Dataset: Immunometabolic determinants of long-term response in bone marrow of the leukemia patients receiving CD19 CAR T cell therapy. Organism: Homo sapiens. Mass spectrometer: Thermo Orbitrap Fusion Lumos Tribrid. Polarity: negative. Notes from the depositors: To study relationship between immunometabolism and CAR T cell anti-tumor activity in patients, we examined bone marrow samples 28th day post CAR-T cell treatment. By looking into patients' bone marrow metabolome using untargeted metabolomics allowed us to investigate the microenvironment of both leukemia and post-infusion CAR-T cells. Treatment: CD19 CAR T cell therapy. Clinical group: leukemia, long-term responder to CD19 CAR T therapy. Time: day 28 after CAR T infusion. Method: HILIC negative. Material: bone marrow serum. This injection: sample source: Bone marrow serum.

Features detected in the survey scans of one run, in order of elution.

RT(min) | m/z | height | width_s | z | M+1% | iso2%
0.03 | 248.973 | 6.1e5 | 3 | - | - | -
0.03 | 132.868 | 1.1e5 | 1 | - | - | -
0.03 | 116.035 | 9.8e4 | 5 | - | - | -
0.03 | 88.988 | 9.0e4 | 4 | - | - | -
0.03 | 290.088 | 8.8e4 | 2 | - | - | -
0.03 | 134.047 | 7.7e4 | 45 | - | - | -
0.03 | 123.902 | 7.4e4 | 2 | - | - | -
0.05 | 290.969 | 4.7e5 | 3 | - | - | -
0.05 | 245.984 | 4.4e5 | 10 | 1 | 8 | -
0.05 | 257.947 | 4.2e5 | 4 | - | - | -
0.05 | 351.221 | 4.0e5 | 3 | - | - | -
0.05 | 101.061 | 3.4e5 | 3 | - | - | -
0.05 | 75.009 | 3.3e5 | 48 | - | - | -
0.05 | 305.082 | 2.9e5 | 2 | 1 | 29 | -
0.05 | 341.966 | 2.8e5 | 14 | 1 | 15 | -
0.05 | 157.123 | 2.8e5 | 3 | - | - | -
0.05 | 72.993 | 2.5e5 | 20 | - | - | -
0.05 | 161.914 | 1.9e5 | 12 | - | - | -
0.05 | 213.056 | 1.8e5 | 2 | - | - | -
0.05 | 417.323 | 1.7e5 | 5 | - | - | -
0.05 | 282.252 | 1.7e5 | 21 | - | - | -
0.05 | 137.024 | 1.7e5 | 48 | - | - | -
0.05 | 87.045 | 1.6e5 | 3 | - | - | -
0.05 | 88.004 | 1.4e5 | 3 | - | - | -
0.05 | 291.989 | 1.2e5 | 51 | - | - | -
0.05 | 143.108 | 1.1e5 | 3 | - | - | -
0.05 | 271.963 | 1.0e5 | 46 | - | - | -
0.05 | 389.291 | 9.6e4 | 4 | - | - | -
0.05 | 171.139 | 9.5e4 | 4 | - | - | -
0.05 | 299.958 | 9.0e4 | 6 | - | - | -
0.05 | 244.976 | 8.8e4 | 3 | - | - | -
0.05 | 135.045 | 8.6e4 | 48 | - | - | -
0.05 | 432.954 | 8.5e4 | 10 | - | - | -
0.05 | 403.289 | 8.4e4 | 4 | - | - | -
0.05 | 128.035 | 7.3e4 | 22 | - | - | -
0.05 | 341.223 | 7.3e4 | 5 | - | - | -
0.05 | 129.092 | 7.0e4 | 2 | - | - | -
0.05 | 205.160 | 6.9e4 | 3 | - | - | -
0.05 | 375.257 | 6.6e4 | 2 | - | - | -
0.05 | 227.202 | 1.2e6 | 4 | 1 | 15 | -
0.05 | 146.966 | 9.0e5 | 4 | - | - | -
0.05 | 365.267 | 7.7e5 | 4 | 1 | 17 | -
0.05 | 269.249 | 7.3e5 | 5 | 1 | 18 | -
0.05 | 337.236 | 6.3e5 | 4 | 1 | 19 | -
0.05 | 263.940 | 6.2e5 | 15 | 1 | 14 | -
0.05 | 379.252 | 4.7e5 | 4 | 1 | 20 | -
0.05 | 241.217 | 3.9e5 | 4 | - | - | -
0.05 | 191.020 | 3.4e5 | 37 | - | - | -
0.05 | 289.992 | 3.2e5 | 48 | - | - | -
0.05 | 311.296 | 2.7e5 | 8 | - | - | -
0.05 | 201.906 | 2.3e5 | 12 | - | - | -
0.05 | 143.991 | 2.1e5 | 13 | - | - | -
0.05 | 121.044 | 2.0e5 | 43 | - | - | -
0.05 | 115.004 | 2.0e5 | 48 | - | - | -
0.05 | 195.045 | 2.0e5 | 47 | - | - | -
0.05 | 199.170 | 1.8e5 | 4 | - | - | -
0.05 | 113.994 | 1.7e5 | 3 | - | - | -
0.05 | 142.020 | 1.4e5 | 50 | - | - | -
0.05 | 356.172 | 1.4e5 | 43 | - | - | -
0.05 | 297.280 | 1.3e5 | 9 | - | - | -
0.05 | 213.186 | 1.1e5 | 7 | - | - | -
0.05 | 115.076 | 9.0e4 | 5 | - | - | -
0.05 | 211.134 | 8.7e4 | 3 | - | - | -
0.05 | 234.976 | 8.5e4 | 48 | - | - | -
0.05 | 178.296 | 8.1e4 | 13 | - | - | -
0.05 | 197.963 | 7.8e4 | 36 | - | - | -
0.05 | 372.972 | 7.3e4 | 4 | - | - | -
0.05 | 201.113 | 7.3e4 | 47 | - | - | -
0.05 | 217.003 | 7.2e4 | 26 | - | - | -
0.05 | 346.260 | 7.0e4 | 47 | - | - | -
0.07 | 185.963 | 7.6e4 | 46 | - | - | -
0.08 | 232.925 | 4.3e5 | 37 | - | - | -
0.08 | 256.961 | 2.7e5 | 26 | - | - | -
0.08 | 292.892 | 1.2e5 | 14 | - | - | -
0.10 | 172.958 | 4.4e5 | 46 | - | - | -
0.10 | 76.970 | 1.6e5 | 48 | - | - | -
0.10 | 117.019 | 9.2e4 | 48 | - | - | -
0.11 | 196.994 | 2.9e5 | 46 | - | - | -
0.11 | 154.947 | 1.3e5 | 47 | - | - | -
0.11 | 221.031 | 1.2e5 | 47 | - | - | -
0.11 | 131.035 | 8.8e4 | 9 | - | - | -
0.13 | 113.994 | 2.0e5 | 3 | - | - | -
0.14 | 206.155 | 1.1e5 | 48 | - | - | -
0.14 | 120.020 | 7.3e4 | 48 | - | - | -
0.15 | 236.953 | 7.3e4 | 13 | - | - | -
0.15 | 156.001 | 7.0e4 | 47 | - | - | -
0.16 | 155.002 | 1.2e6 | 48 | - | - | -
0.16 | 134.895 | 7.3e5 | 43 | - | - | -
0.16 | 136.892 | 2.7e5 | 42 | - | - | -
0.16 | 116.972 | 1.5e5 | 45 | - | - | -
0.16 | 182.032 | 1.4e5 | 47 | - | - | -
0.16 | 248.960 | 1.1e5 | 13 | - | - | -
0.16 | 215.129 | 7.0e4 | 46 | - | - | -
0.17 | 95.025 | 2.4e5 | 49 | - | - | -
0.17 | 271.228 | 1.3e5 | 48 | - | - | -
0.17 | 92.928 | 1.3e5 | 41 | - | - | -
0.17 | 136.991 | 1.2e5 | 48 | - | - | -
0.17 | 146.025 | 1.1e5 | 52 | - | - | -
0.17 | 314.928 | 1.0e5 | 31 | - | - | -
0.17 | 369.127 | 1.0e5 | 45 | - | - | -
0.17 | 116.072 | 1.0e5 | 48 | - | - | -
0.17 | 121.944 | 7.4e4 | 45 | - | - | -
0.18 | 207.139 | 1.4e5 | 55 | - | - | -
0.18 | 156.991 | 1.1e5 | 48 | - | - | -
0.18 | 173.004 | 7.8e4 | 44 | - | - | -
0.18 | 130.087 | 6.6e4 | 48 | - | - | -
0.19 | 121.029 | 7.0e5 | 55 | - | - | -
0.19 | 263.950 | 3.8e5 | 47 | 1 | 13 | 38
0.19 | 119.947 | 2.2e5 | 47 | - | - | -
0.19 | 154.099 | 1.2e5 | 54 | - | - | -
0.19 | 194.989 | 1.1e5 | 48 | - | - | -
0.20 | 113.994 | 1.9e5 | 6 | - | - | -
0.20 | 101.024 | 1.9e5 | 50 | - | - | -
0.20 | 171.028 | 1.1e5 | 44 | - | - | -
0.20 | 383.143 | 7.6e4 | 43 | - | - | -
0.20 | 298.247 | 6.9e4 | 48 | - | - | -
0.21 | 94.981 | 4.9e5 | 49 | - | - | -
0.21 | 120.017 | 8.1e4 | 48 | - | - | -
0.22 | 179.038 | 5.5e5 | 48 | - | - | -
0.22 | 165.019 | 1.2e5 | 48 | - | - | -
0.22 | 94.925 | 9.2e4 | 45 | - | - | -
0.23 | 144.045 | 2.4e5 | 49 | - | - | -
0.23 | 233.924 | 7.2e4 | 16 | - | - | -
0.23 | 223.020 | 6.7e4 | 48 | - | - | -
0.25 | 160.935 | 1.1e5 | 48 | - | - | -
0.25 | 407.169 | 6.8e4 | 43 | - | - | -
0.26 | 351.135 | 1.1e5 | 45 | - | - | -
0.26 | 131.035 | 1.0e5 | 38 | - | - | -
0.28 | 161.046 | 1.1e5 | 47 | - | - | -
0.30 | 90.028 | 1.7e5 | 46 | - | - | -
0.32 | 113.994 | 1.8e5 | 4 | - | - | -
0.33 | 255.197 | 9.9e4 | 48 | - | - | -
0.33 | 223.134 | 8.1e4 | 48 | - | - | -
0.34 | 257.984 | 9.0e4 | 48 | - | - | -
0.35 | 329.153 | 1.1e5 | 47 | - | - | -
0.35 | 369.998 | 8.1e4 | 39 | - | - | -
0.36 | 194.906 | 2.9e5 | 37 | - | - | -
0.36 | 114.990 | 6.9e4 | 53 | - | - | -
0.37 | 115.040 | 2.1e5 | 48 | - | - | -
0.38 | 171.066 | 7.7e4 | 47 | - | - | -
0.38 | 119.976 | 7.4e4 | 47 | - | - | -
0.42 | 113.994 | 1.9e5 | 9 | - | - | -
0.42 | 129.019 | 8.3e4 | 48 | - | - | -
0.43 | 328.168 | 7.8e4 | 46 | - | - | -
0.44 | 291.200 | 1.8e5 | 51 | - | - | -
0.44 | 299.259 | 1.0e5 | 48 | - | - | -
0.45 | 310.174 | 1.2e5 | 48 | - | - | -
0.45 | 241.181 | 7.5e4 | 47 | - | - | -
0.46 | 122.976 | 1.1e5 | 47 | - | - | -
0.46 | 287.003 | 7.9e4 | 52 | - | - | -
0.48 | 236.105 | 1.2e6 | 48 | - | - | -
0.48 | 242.176 | 1.0e6 | 48 | - | - | -
0.48 | 312.172 | 9.2e5 | 48 | - | - | -
0.48 | 220.147 | 3.4e5 | 48 | - | - | -
0.48 | 222.158 | 1.5e5 | 47 | - | - | -
0.48 | 173.118 | 7.4e4 | 47 | - | - | -
0.49 | 292.192 | 1.1e5 | 48 | - | - | -
0.52 | 169.087 | 8.2e4 | 47 | - | - | -
0.52 | 265.075 | 1.8e5 | 51 | - | - | -
0.52 | 113.994 | 1.6e5 | 3 | - | - | -
0.52 | 158.912 | 1.4e5 | 51 | - | - | -
0.52 | 285.207 | 7.5e4 | 47 | - | - | -
0.53 | 187.098 | 9.7e4 | 47 | - | - | -
0.53 | 248.080 | 6.7e4 | 46 | - | - | -
0.55 | 113.994 | 1.6e5 | 3 | - | - | -
0.55 | 269.082 | 8.4e4 | 29 | - | - | -
0.55 | 145.051 | 6.8e4 | 44 | - | - | -
0.56 | 309.171 | 6.2e5 | 48 | - | - | -
0.56 | 288.003 | 1.3e5 | 49 | - | - | -
0.56 | 251.096 | 8.1e4 | 45 | - | - | -
0.57 | 283.080 | 5.5e5 | 48 | - | - | -
0.57 | 98.025 | 1.4e5 | 48 | - | - | -
0.57 | 158.943 | 9.2e4 | 48 | - | - | -
0.57 | 94.995 | 7.1e4 | 53 | - | - | -
0.58 | 159.066 | 7.6e4 | 48 | - | - | -
0.58 | 178.296 | 7.5e4 | 3 | - | - | -
0.58 | 288.019 | 6.7e4 | 41 | - | - | -
0.58 | 154.037 | 6.7e4 | 41 | - | - | -
0.59 | 87.009 | 3.6e5 | 49 | - | - | -
0.59 | 228.160 | 2.2e5 | 49 | - | - | -
0.59 | 288.009 | 2.0e5 | 48 | - | - | -
0.59 | 89.027 | 1.4e5 | 45 | - | - | -
0.59 | 311.185 | 8.1e4 | 41 | - | - | -
0.60 | 319.231 | 8.1e4 | 46 | - | - | -
0.61 | 103.004 | 2.2e5 | 49 | - | - | -
0.61 | 103.040 | 2.1e5 | 46 | - | - | -
0.61 | 113.994 | 1.8e5 | 10 | - | - | -
0.61 | 474.964 | 6.6e4 | 47 | - | - | -
0.62 | 114.020 | 1.2e5 | 49 | - | - | -
0.62 | 311.178 | 7.2e4 | 45 | - | - | -
0.63 | 229.145 | 9.8e4 | 47 | - | - | -
0.63 | 378.154 | 9.8e4 | 46 | - | - | -
0.64 | 277.145 | 7.2e4 | 47 | - | - | -
0.67 | 138.020 | 1.7e5 | 51 | - | - | -
0.68 | 235.121 | 3.1e5 | 54 | 1 | 16 | -
0.68 | 288.013 | 1.5e5 | 48 | - | - | -
0.68 | 393.172 | 1.1e5 | 46 | - | - | -
0.68 | 212.911 | 7.8e4 | 47 | - | - | -
0.68 | 215.092 | 7.8e4 | 47 | - | - | -
0.69 | 269.212 | 2.9e5 | 49 | - | - | -
